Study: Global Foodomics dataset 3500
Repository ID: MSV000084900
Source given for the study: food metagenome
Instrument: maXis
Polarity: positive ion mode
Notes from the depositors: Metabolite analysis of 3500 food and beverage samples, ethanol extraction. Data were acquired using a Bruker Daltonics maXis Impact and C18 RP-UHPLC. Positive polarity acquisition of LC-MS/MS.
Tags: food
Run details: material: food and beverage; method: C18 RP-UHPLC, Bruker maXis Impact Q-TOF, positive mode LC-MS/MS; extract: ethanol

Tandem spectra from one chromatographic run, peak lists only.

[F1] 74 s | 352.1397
strong (>30%): 190.0852
medium (5-30%): 191.0897 130.0641
weak (<5%): 211.0940 210.0850 175.0875 158.0610 129.1012 120.0821

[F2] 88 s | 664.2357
strong (>30%): 622.0284 295.1291 166.0861
medium (5-30%): 623.0344 296.1320 278.1024 232.0978 167.0891 120.0807
weak (<5%): 540.0073 279.1074 186.0930 130.0505 121.0844

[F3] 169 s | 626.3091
strong (>30%): 623.0314
medium (5-30%): 624.0348 541.0098 384.2704
weak (<5%): 622.0277 559.0201 542.0121 540.0049 512.3300 478.9928 477.9889 385.2709 303.0482 241.0811

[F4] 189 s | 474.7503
strong (>30%): 222.1130
medium (5-30%): 236.1279 223.1152 165.0548 123.0443
weak (<5%): 457.2350 456.2523 315.0521 310.2144 293.1885 156.0806 136.0753 129.1035 110.0715

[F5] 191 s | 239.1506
strong (>30%): 138.0542
medium (5-30%): 180.1033 144.0818 139.0590 123.0442
weak (<5%): 239.1507 237.1010 221.1103 206.0826

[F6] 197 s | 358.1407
strong (>30%): 177.0552 156.0797
medium (5-30%): 295.1125 285.1213 229.0985 188.0721 183.0907 178.0561 168.0812 157.0850 149.0580 146.0608 145.0269 120.0820

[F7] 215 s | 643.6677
strong (>30%): 317.0664
medium (5-30%): 625.2790 624.7757 616.2667 585.3033 557.3060 318.0699 233.1142 133.0604
weak (<5%): 616.7663 602.3249 602.2691 199.0713 102.0554

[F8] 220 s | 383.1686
strong (>30%): 383.1667
medium (5-30%): 165.0060 145.0311 136.0766 129.1021 120.0813 110.0693
weak (<5%): 381.1722 292.0925 253.0669 167.0730 148.0557 84.0807 84.0449

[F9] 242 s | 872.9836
strong (>30%): 872.9855 129.1012
medium (5-30%): 799.4446 736.4005 570.3266 456.2781 326.1695 303.0527 246.1438 228.1351 226.1182 185.1634 147.0757 86.0979

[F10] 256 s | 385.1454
strong (>30%): 385.1457
medium (5-30%): 383.1967 239.0901 217.1062 213.0735 209.1537 173.0811 137.0602 136.0622
weak (<5%): 238.1032 155.0711 129.1015

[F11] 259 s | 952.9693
strong (>30%): 952.9634 923.4249 922.4273 884.4404 824.4446 496.2737 427.1577 397.2061 329.1802 329.1470 311.1710 298.1382 284.1230 230.0767

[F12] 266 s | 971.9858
strong (>30%): 971.9822 415.2318
medium (5-30%): 915.9458 915.4401 869.9308 535.3198 422.2341 416.2346 325.1857 318.1772 212.1017 211.1434 183.1483
weak (<5%): 809.8916

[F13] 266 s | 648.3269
strong (>30%): 489.1376 471.1275 327.0850
medium (5-30%): 490.1399 453.1175 411.1072 393.0945 351.0854 328.0864 309.0730 297.0751 205.0975 188.0695 129.1025

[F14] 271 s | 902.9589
strong (>30%): 902.9534 431.3143 301.1865 269.1903 120.0800
medium (5-30%): 302.1847 287.1984 247.1405 197.1285 177.0540 169.1336 136.0759 129.1011 86.0948

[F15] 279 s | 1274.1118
strong (>30%): 1274.1101 718.3387 415.2321
medium (5-30%): 929.4303 719.3397 700.3277 690.3447 647.2990 606.2542 605.2535 546.2726 534.2195 416.2351 211.1436

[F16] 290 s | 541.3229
strong (>30%): 344.1950 245.1266 233.1636 218.1468 217.1316 129.1010 120.0800
medium (5-30%): 491.2639 411.7490 411.2445 345.1975 247.1427 219.1491 86.0964

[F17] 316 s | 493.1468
strong (>30%): 177.0527
medium (5-30%): 491.3171 315.0811 297.0737 287.0901 285.1079 253.0854 178.0575 165.0167 145.0269
weak (<5%): 298.0768 259.0953 183.0327 161.0576

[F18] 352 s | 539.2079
strong (>30%): 539.2077 184.0725
medium (5-30%): 104.1065
weak (<5%): 520.3391 519.2320 367.1361 341.1172 258.1094 199.0949 185.0739 174.0832 173.0798 124.9998 86.0963

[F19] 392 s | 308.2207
strong (>30%): 227.0691 169.0637 141.0689
medium (5-30%): 306.2790 199.0743 197.0587 161.0590 137.0583 131.0482 112.0752 103.0535
weak (<5%): 164.1045 159.0435 138.0910

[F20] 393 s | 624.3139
strong (>30%): 622.0272
medium (5-30%): 540.0054 313.1616 312.1586 227.0692
weak (<5%): 558.0152 477.9877 475.9895 455.9859 393.9689 228.0731 199.0742 169.0637 112.0750

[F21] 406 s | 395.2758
strong (>30%): 395.2753
medium (5-30%): 137.0572

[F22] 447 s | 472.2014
strong (>30%): 472.2018 149.0227
medium (5-30%): 469.1842 384.1152 383.1123 235.0956 218.0882 217.0862 150.0255
weak (<5%): 470.1886 303.1617 297.0363 236.0999 199.0725

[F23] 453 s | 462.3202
strong (>30%): 337.2726 183.0414 155.0098 98.9839
medium (5-30%): 339.2875 338.2763 315.1944 269.1893 263.2361 201.0495 161.0967 149.0241 127.0142 95.0866

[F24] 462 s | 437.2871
strong (>30%): 437.2858
medium (5-30%): 339.2882 137.0588 98.9854
weak (<5%): 265.2555 247.2345 155.0120 109.1011

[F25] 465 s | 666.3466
strong (>30%): 666.3530 622.0286
medium (5-30%): 663.4691 623.0270 622.2895 621.2885 365.1043 346.2737 184.0753
weak (<5%): 407.1733 235.0905 189.1249 177.0541 173.0806

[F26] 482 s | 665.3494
strong (>30%): 665.3497 663.2405
weak (<5%): 663.4573 645.3720 622.0263 215.1243

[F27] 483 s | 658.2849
strong (>30%): 644.3694 643.3674 429.2483 215.1268
medium (5-30%): 642.2605 641.2574 430.2460 427.1345 283.1895 197.1169 193.0504 149.0232 147.0647 129.0548

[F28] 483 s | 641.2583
strong (>30%): 429.2486 215.1267 129.0541
medium (5-30%): 641.2552 430.2488 427.1369 283.1885 217.0823 216.1298 197.1163 193.0496 179.1049 149.0229 111.0425

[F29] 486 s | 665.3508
strong (>30%): 665.3486
medium (5-30%): 663.4639 622.0288
weak (<5%): 663.3582 663.2368 646.3832 645.3731 623.0317 558.0096 365.1051

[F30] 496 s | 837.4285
strong (>30%): 837.4222
weak (<5%): 835.3177 817.4542 816.4402 575.4968 365.1023 173.0819

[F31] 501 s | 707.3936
strong (>30%): 707.3973
medium (5-30%): 664.3386 663.3376
weak (<5%): 704.4857 704.2910 577.2664 449.2196 365.1054 235.0992 215.1254 184.0757 149.0235

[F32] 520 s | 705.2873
strong (>30%): 705.2877
weak (<5%): 703.4854 685.3134 365.1090 235.1060 184.0743

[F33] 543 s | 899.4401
strong (>30%): 899.4398
weak (<5%): 879.4651 878.4683 601.5282 365.1042 215.1283

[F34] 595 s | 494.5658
strong (>30%): 494.5661
medium (5-30%): 242.2809

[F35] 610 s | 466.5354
strong (>30%): 466.5342
medium (5-30%): 303.0474

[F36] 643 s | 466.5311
strong (>30%): 466.5369
medium (5-30%): 463.3022

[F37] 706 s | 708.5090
strong (>30%): 664.4536 663.4529 608.3943 607.3912 552.3313 551.3276 495.2646
medium (5-30%): 665.4595 609.3997 553.3319 496.2756 439.2076
weak (<5%): 708.5050 497.2749

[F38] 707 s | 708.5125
strong (>30%): 664.4573 663.4531 608.3947 607.3908 552.3330 551.3300 495.2648
medium (5-30%): 665.4622 609.3930 553.3282 497.2654 496.2694 439.2020
weak (<5%): 663.3487
